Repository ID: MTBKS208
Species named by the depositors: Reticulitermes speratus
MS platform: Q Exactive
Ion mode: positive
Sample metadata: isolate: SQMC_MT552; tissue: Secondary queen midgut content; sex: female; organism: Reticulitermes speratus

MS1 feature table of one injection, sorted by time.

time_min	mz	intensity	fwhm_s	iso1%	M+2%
36.84	926.4976	3.5e4	11	-	-
36.84	681.2540	2.8e4	33	-	-
36.87	698.5938	1.1e5	33	50	-
36.87	872.6833	9.2e4	52	66	-
36.87	893.6130	7.7e4	29	-	-
36.87	584.5620	4.8e4	10	-	-
36.87	411.2510	3.1e4	38	-	-
36.87	235.1904	2.5e4	51	-	-
36.87	239.1430	2.5e4	84	-	-
36.87	224.1281	2.4e4	30	-	-
36.87	463.2288	2.2e4	31	-	-
36.91	788.4988	8.8e4	12	40	-
36.91	772.5234	6.9e4	14	58	-
36.91	812.5116	6.1e4	10	-	-
36.91	441.2975	3.4e4	33	-	-
36.91	703.5465	2.7e4	16	-	-
36.91	331.9738	2.6e4	79	-	-
36.91	571.2796	2.6e4	49	-	-
36.91	784.4897	2.6e4	23	-	-
36.91	428.3817	2.3e4	35	-	-
36.91	318.2274	2.2e4	21	-	-
36.94	696.5776	5.3e4	30	-	-
36.94	814.5141	4.2e4	8	-	-
36.94	313.2736	3.6e4	14	-	-
36.94	477.2239	2.3e4	22	-	-
36.94	226.1590	2.2e4	66	-	-
36.98	768.6349	7.0e4	36	48	-
36.98	624.5202	6.5e4	12	49	-
36.98	304.2664	5.5e4	95	-	-
36.98	645.4499	3.7e4	23	-	-
36.98	763.5484	3.2e4	16	-	-
36.98	798.5389	3.0e4	12	-	-
36.98	320.2068	2.7e4	57	-	-
36.98	345.1310	2.2e4	35	-	-
37.01	758.5415	1.0e5	30	-	-
37.01	720.5539	5.9e4	12	57	-
37.01	526.4318	4.5e4	73	-	-
37.01	786.3076	4.4e4	10	67	-
37.01	490.3176	3.6e4	36	-	-
37.04	274.9750	2.9e4	10	-	-
